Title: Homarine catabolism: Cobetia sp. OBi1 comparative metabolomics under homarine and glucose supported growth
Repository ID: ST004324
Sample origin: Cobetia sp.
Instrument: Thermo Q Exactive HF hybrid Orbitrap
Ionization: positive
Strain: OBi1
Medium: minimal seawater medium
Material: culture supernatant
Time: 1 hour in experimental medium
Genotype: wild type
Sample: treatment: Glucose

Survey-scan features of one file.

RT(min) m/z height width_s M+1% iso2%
7.48 340.349 2.3e4 12 - -
7.48 183.102 1.8e4 6 - -
7.50 60.058 1.3e5 5 - -
7.50 148.040 3.6e4 22 - -
7.50 218.970 3.3e4 7 - -
7.50 310.045 3.2e4 53 - -
7.50 137.071 3.1e4 53 - -
7.50 366.374 2.0e4 11 - -
7.50 68.050 2.0e4 9 - -
7.50 71.050 2.0e4 6 - -
7.50 196.081 1.9e4 15 - -
7.51 105.045 6.6e4 17 - -
7.51 133.072 5.1e4 19 - -
7.51 289.176 3.3e4 6 - -
7.51 97.065 2.4e4 9 - -
7.51 256.166 2.2e4 19 - -
7.51 133.134 2.1e4 8 - -
7.53 82.053 3.2e4 58 - -
7.53 152.082 3.2e4 26 - -
7.53 115.095 2.4e4 14 - -
7.53 251.224 2.4e4 7 - -
7.53 129.139 2.3e4 5 - -
7.53 169.002 2.3e4 5 - -
7.55 212.075 5.3e4 12 - -
7.55 112.096 3.9e4 53 - -
7.55 339.182 3.8e4 66 - -
7.55 460.270 3.4e4 21 - -
7.55 332.186 2.5e4 17 - -
7.55 388.212 2.4e4 12 - -
7.55 193.134 2.2e4 29 - -
7.56 186.113 5.0e4 24 - -
7.56 209.119 3.9e4 11 - -
7.56 149.083 3.8e4 81 - -
7.56 475.298 3.2e4 30 - -
7.56 301.163 2.1e4 8 - -
7.58 164.046 6.4e4 17 - -
7.58 115.047 2.6e4 9 - -
7.59 166.108 9.8e4 18 - -
7.59 446.216 7.4e4 15 28 -
7.59 103.087 4.9e4 17 - -
7.59 199.038 4.6e4 18 - -
7.59 211.108 3.6e4 24 - -
7.59 109.102 2.7e4 39 - -
7.59 358.131 2.7e4 34 - -
7.59 128.107 2.6e4 37 - -
7.59 407.051 2.5e4 6 - -
7.59 175.098 2.0e4 6 - -
7.59 229.073 1.9e4 6 - -
7.61 234.186 3.8e4 51 - -
7.61 153.066 3.4e4 30 - -
7.61 128.082 3.3e4 34 - -
7.61 151.087 3.0e4 28 - -
7.61 137.108 2.9e4 119 - -
7.62 141.034 8.1e4 15 - -
7.62 420.333 3.4e4 49 - -
7.62 147.067 2.6e4 8 - -
7.62 155.046 2.0e4 9 - -
7.62 361.185 1.9e4 5 - -
7.64 148.097 1.5e5 15 - -
7.64 114.056 6.5e4 17 - -
7.64 132.066 5.1e4 9 - -
7.64 124.898 3.5e4 16 - -
7.64 152.071 2.7e4 22 - -
7.64 121.029 2.7e4 117 - -
7.64 231.052 2.6e4 14 - -
7.64 230.093 2.3e4 14 - -
7.64 520.356 2.2e4 13 - -
7.64 473.179 1.9e4 10 - -
7.64 312.229 1.9e4 11 - -
7.64 73.085 1.8e4 6 - -
7.65 167.045 7.3e4 18 - -
7.65 197.040 5.3e4 17 - -
7.65 468.148 4.2e4 15 - -
7.65 150.103 3.1e4 97 - -
7.67 169.061 5.4e4 25 - -
7.67 121.040 5.1e4 15 - -
7.67 100.051 4.1e4 17 - -
7.67 149.035 3.8e4 11 - -
7.67 126.896 3.0e4 19 - -
7.67 153.077 2.8e4 14 - -
7.67 120.056 2.5e4 14 - -
7.67 383.115 2.2e4 19 - -
7.68 88.113 9.2e4 36 - -
7.68 203.102 2.5e4 6 - -
7.71 354.052 1.2e5 168 - -
7.71 170.027 2.4e4 11 - -
7.73 174.055 7.3e4 15 - -
7.73 184.181 4.5e4 96 - -
7.73 371.327 3.6e4 44 - -
7.73 137.130 3.5e4 13 - -
7.73 199.108 3.3e4 10 - -
7.73 117.114 2.6e4 29 - -
7.73 314.148 2.3e4 9 - -
7.73 316.285 2.0e4 6 - -
7.74 93.138 1.1e5 18 - -
7.74 147.081 3.1e4 26 - -
7.74 129.103 2.5e4 14 - -
7.74 188.092 2.3e4 9 - -
7.74 161.093 2.1e4 8 - -
7.74 185.165 2.1e4 25 - -
7.76 106.053 5.1e4 10 - -
7.76 148.112 2.4e4 51 - -
7.76 220.119 2.3e4 17 - -
7.76 310.311 2.2e4 9 - -
7.76 186.186 2.0e4 15 - -
7.76 217.089 1.9e4 28 - -
7.76 189.135 1.9e4 7 - -
7.78 138.137 1.1e5 14 - -
7.78 105.045 7.8e4 5 - -
7.78 377.242 3.6e4 12 - -
7.78 92.132 3.2e4 20 - -
7.78 136.040 2.9e4 16 - -
7.78 473.180 2.2e4 16 - -
7.78 181.061 2.0e4 17 - -
7.78 275.278 1.9e4 17 - -
7.78 282.031 1.8e4 12 - -
7.78 273.127 1.8e4 6 - -
7.79 60.058 1.0e5 16 - -
7.79 166.050 8.7e4 18 - -
7.79 185.069 6.0e4 13 - -
7.79 357.099 3.6e4 52 - -
7.79 148.087 3.5e4 121 - -
7.79 159.031 2.0e4 6 - -
7.79 241.004 1.8e4 14 - -
7.81 142.081 5.1e4 12 - -
7.81 230.140 3.1e4 92 - -
7.81 371.093 2.4e4 6 - -
7.81 165.991 2.2e4 8 - -
7.81 229.073 2.0e4 7 - -
7.82 216.096 2.9e4 29 - -
7.82 208.181 2.3e4 13 - -
7.82 113.060 2.1e4 6 - -
7.82 150.113 2.1e4 9 - -
7.84 136.062 3.2e4 71 - -
7.84 208.170 2.1e4 31 - -
7.84 388.212 2.1e4 18 - -
7.84 196.081 1.8e4 6 - -
7.85 85.077 1.3e5 198 - -
7.85 318.080 2.9e4 17 - -
7.85 409.212 2.4e4 29 - -
7.85 617.005 2.0e4 10 - -
7.87 184.072 1.2e5 14 - -
7.87 172.153 2.1e4 19 - -
7.87 212.212 2.1e4 9 - -
7.87 355.369 2.0e4 30 - -
7.87 73.085 2.0e4 13 - -
7.87 187.087 2.0e4 5 - -
7.88 224.100 5.2e4 52 - -
7.88 62.983 2.8e4 37 - -
7.88 151.098 2.6e4 38 - -
7.88 200.071 2.6e4 15 - -
7.88 243.207 2.1e4 6 - -
7.88 294.207 2.1e4 20 - -
7.88 213.094 2.1e4 9 - -
7.90 60.058 1.0e5 6 - -
7.90 126.092 2.1e4 28 - -
7.91 105.045 6.8e4 8 - -
7.91 106.053 5.6e4 8 - -
7.91 178.108 3.9e4 16 - -
7.91 384.360 2.3e4 12 - -
7.91 286.118 2.2e4 8 - -
7.91 268.061 2.1e4 12 - -
7.91 152.057 2.0e4 10 - -
7.91 256.105 2.0e4 8 - -
7.93 125.108 6.1e4 102 - -
7.93 210.197 4.2e4 88 - -
7.93 436.343 3.4e4 49 - -
7.93 129.139 3.1e4 59 - -
7.93 303.119 2.9e4 29 - -
7.93 100.088 2.8e4 18 - -
7.93 128.954 2.8e4 25 - -
7.93 140.038 2.2e4 14 - -
7.93 159.031 1.9e4 18 - -
7.93 145.986 1.8e4 20 - -
7.94 134.082 9.0e4 15 - -
7.94 493.329 2.4e4 18 - -
7.94 117.103 2.4e4 21 - -
7.94 128.057 2.0e4 14 - -
7.94 334.311 2.0e4 13 - -
7.94 147.077 1.9e4 13 - -
7.96 150.027 1.1e5 276 - -
7.96 288.290 4.4e4 10 - -
7.96 162.113 4.1e4 18 - -
7.96 216.067 3.7e4 16 - -
7.96 144.102 3.2e4 55 - -
7.96 295.026 2.9e4 39 - -
7.96 361.184 2.8e4 40 - -
7.96 203.102 2.6e4 14 - -
7.96 282.031 2.5e4 17 - -
7.96 342.203 2.2e4 13 - -
7.96 344.166 2.0e4 12 - -
7.97 166.059 3.4e4 47 - -
7.97 710.276 3.0e4 35 - -
7.97 302.306 2.6e4 31 - -
7.97 207.125 2.4e4 26 - -
7.97 108.045 1.9e4 19 - -
7.99 105.045 5.6e4 4 - -
7.99 115.051 3.7e4 13 - -
7.99 227.212 2.9e4 101 - -
7.99 167.093 2.5e4 50 - -
7.99 349.166 2.3e4 19 - -
7.99 127.076 2.0e4 6 - -
7.99 182.191 2.0e4 15 - -
7.99 536.166 2.0e4 4 - -
7.99 258.280 2.0e4 29 - -
7.99 316.285 1.9e4 24 - -
7.99 243.207 1.9e4 17 - -
8.01 142.080 6.6e4 6 - -
8.01 102.034 2.9e4 32 - -
8.01 396.917 2.8e4 22 - -
8.01 151.087 2.6e4 83 - -
8.01 120.066 2.5e4 30 - -
8.01 263.092 2.5e4 47 - -
8.01 198.124 2.3e4 15 - -
8.01 140.107 2.3e4 15 - -
8.01 162.103 1.9e4 10 - -
8.01 439.041 1.8e4 6 - -
8.02 199.105 1.2e5 16 - -
8.02 139.073 7.0e4 13 - -
8.02 160.108 3.5e4 16 - -
8.02 140.071 3.3e4 53 - -
8.02 180.069 2.6e4 9 - -
8.02 158.987 2.3e4 7 - -
8.02 97.065 2.0e4 19 - -
8.04 142.070 4.4e4 17 - -
8.04 199.127 3.9e4 23 - -
8.04 133.063 2.5e4 24 - -
8.05 123.056 6.3e4 21 - -
8.05 60.067 2.7e4 27 - -
8.07 272.096 6.0e4 15 - -
8.07 131.046 4.6e4 10 - -
8.07 422.064 3.2e4 16 - -
8.07 170.027 2.1e4 12 - -
8.08 142.080 4.8e4 5 - -
8.08 511.069 3.6e4 44 - -
8.08 170.045 3.4e4 12 - -
8.08 192.139 3.4e4 21 - -
8.08 170.118 3.0e4 51 - -
8.08 407.051 2.8e4 13 - -
8.08 251.223 2.5e4 86 - -
8.08 73.085 2.5e4 23 - -
8.08 150.113 1.9e4 9 - -
8.10 122.072 7.0e4 19 - -
8.10 162.077 3.6e4 10 - -
8.10 176.103 3.2e4 15 - -
8.10 126.078 3.1e4 17 - -
8.10 153.077 2.3e4 23 - -
8.11 112.051 5.3e4 180 - -
8.11 183.966 3.5e4 17 - -
8.11 185.093 2.4e4 11 - -
8.11 166.087 2.0e4 9 - -
8.11 383.115 1.9e4 9 - -
8.13 60.058 1.2e5 12 - -
8.13 105.045 6.3e4 6 - -
8.13 132.066 4.0e4 18 - -
8.13 391.961 3.0e4 54 - -
8.13 182.015 2.2e4 9 - -
8.13 147.113 2.2e4 12 - -
8.13 182.049 1.8e4 7 - -
8.14 79.043 2.4e4 13 - -
8.16 174.077 3.5e4 14 - -
8.16 109.102 2.5e4 7 - -
8.16 211.108 2.3e4 37 - -
8.16 273.127 2.2e4 15 - -
8.16 123.117 2.0e4 12 - -
8.16 219.048 1.9e4 18 - -
8.17 100.040 9.7e4 14 - -
8.17 157.098 4.1e4 40 - -
8.17 142.080 3.5e4 33 - -
8.17 494.159 2.6e4 42 - -
8.17 180.087 2.5e4 11 - -
8.17 294.207 2.0e4 25 - -
8.19 138.974 8.4e4 12 - -
8.19 117.066 3.5e4 36 - -
8.19 133.064 2.6e4 22 - -
8.19 189.114 2.4e4 64 - -
8.21 118.050 4.1e4 14 - -
8.21 284.074 2.6e4 24 - -
8.21 101.035 2.6e4 11 - -
8.22 131.082 2.0e4 7 - -
8.24 250.052 9.4e4 96 - -
8.24 106.053 5.4e4 15 - -
8.24 222.113 4.4e4 18 - -
8.24 235.081 3.2e4 54 - -
8.24 122.548 2.5e4 15 - -
8.24 384.404 2.3e4 24 - -
8.24 318.301 2.0e4 5 - -
8.24 721.507 1.8e4 10 - -
8.25 299.044 6.3e4 27 - -
8.25 164.137 2.0e4 15 - -
8.25 114.056 1.9e4 10 - -
8.25 68.050 1.8e4 22 - -
8.27 708.512 2.4e4 8 - -
8.27 207.125 2.0e4 8 - -
8.28 125.131 1.6e5 15 - -
8.28 275.278 2.0e4 21 - -
8.30 256.264 5.5e4 99 - -
8.30 161.056 4.6e4 12 - -
8.30 204.114 2.7e4 12 - -
8.30 312.230 2.4e4 10 - -
8.30 226.211 2.0e4 10 - -
8.30 230.093 1.8e4 7 - -
8.31 189.066 1.0e5 15 - -
8.31 364.236 1.0e5 12 - -
8.31 79.126 5.6e4 15 - -
8.31 340.349 2.5e4 16 - -
8.31 167.163 2.5e4 10 - -
8.31 227.814 2.4e4 11 - -
8.31 140.144 2.3e4 9 - -
8.31 460.270 2.2e4 54 - -
8.31 377.006 2.1e4 15 - -
8.31 164.093 2.0e4 18 - -
8.33 258.118 1.2e5 17 - -
8.33 117.114 1.1e5 21 - -
8.33 172.116 1.1e5 120 - -
8.33 105.045 7.6e4 24 - -
8.33 376.118 5.8e4 11 - -
8.33 393.154 5.7e4 17 - -
8.33 213.108 3.4e4 17 - -
8.33 276.128 2.7e4 19 - -
8.33 182.033 2.0e4 11 - -
8.34 193.010 1.5e5 17 - -
8.34 415.136 1.1e5 17 - -
8.34 218.063 4.8e4 13 - -
8.34 196.081 4.5e4 22 - -
8.34 242.223 4.2e4 69 - -
8.34 156.038 3.9e4 8 - -
8.34 148.040 2.8e4 27 - -
8.34 520.356 2.6e4 16 - -
8.34 314.148 2.5e4 46 - -
8.34 198.011 2.4e4 14 - -
8.34 189.135 2.3e4 11 - -
8.34 268.061 1.9e4 7 - -
8.36 60.058 1.1e5 4 - -
8.36 331.084 9.5e4 10 - -
8.36 96.056 7.0e4 13 - -
8.36 152.057 5.2e4 18 - -
8.36 244.119 4.4e4 84 - -
8.36 244.191 3.3e4 120 - -
8.36 132.077 2.6e4 24 - -
8.36 217.089 2.5e4 18 - -
8.36 227.818 2.4e4 8 - -
8.36 241.004 2.0e4 28 - -
8.36 379.003 1.9e4 8 - -
8.36 172.153 1.8e4 7 - -
8.37 120.056 5.9e4 9 - -
8.37 257.153 5.4e4 13 - -
8.37 713.068 4.3e4 6 - -
8.37 711.071 4.2e4 6 - -
8.37 228.144 4.1e4 12 - -
8.37 243.155 3.7e4 14 - -
8.37 126.078 3.4e4 29 - -
8.37 96.922 3.4e4 17 - -
8.37 156.985 3.1e4 9 - -
8.37 85.040 2.0e4 5 - -
8.37 135.067 2.0e4 7 - -
8.39 156.052 1.4e5 15 - -
8.39 138.028 1.1e5 16 - -
8.39 106.053 4.8e4 7 - -
8.39 157.170 4.7e4 49 - -
8.39 216.108 3.6e4 17 - -
8.39 309.101 3.6e4 9 - -
8.39 82.946 3.4e4 22 - -
8.39 99.092 3.0e4 56 - -
8.39 178.040 3.0e4 13 - -
8.39 168.066 2.8e4 18 - -
8.39 153.077 2.3e4 18 - -
8.39 140.056 2.3e4 11 - -
8.40 259.148 5.9e4 198 - -
8.40 232.061 5.4e4 13 - -
8.40 155.087 3.7e4 12 - -
8.40 715.065 3.3e4 8 - -
8.40 185.076 3.2e4 18 - -
8.40 154.061 2.7e4 20 - -
8.40 358.131 2.3e4 28 - -
8.40 231.123 2.3e4 15 - -
8.40 229.073 2.3e4 24 - -
8.40 355.369 2.1e4 24 - -
8.40 262.166 2.1e4 7 - -
8.42 80.949 1.0e5 21 - -
8.42 218.045 3.7e4 12 - -
8.42 113.046 3.6e4 93 - -
8.42 292.036 3.2e4 26 - -
8.42 128.107 2.5e4 18 - -
8.42 209.154 2.1e4 5 - -
8.42 115.095 2.1e4 35 - -
8.42 475.298 2.1e4 14 - -
8.42 97.065 2.0e4 8 - -
8.44 153.091 1.1e5 20 - -
8.44 231.077 3.9e4 31 - -
8.44 98.985 3.7e4 85 - -
8.44 147.077 3.1e4 15 - -
8.44 256.105 2.7e4 6 - -
8.44 208.170 2.5e4 19 - -
8.44 153.103 2.1e4 6 - -
8.44 202.108 2.1e4 21 - -
8.44 183.010 2.1e4 15 - -
8.44 111.081 2.0e4 8 - -
8.44 188.128 2.0e4 6 - -
8.44 282.031 1.9e4 13 - -
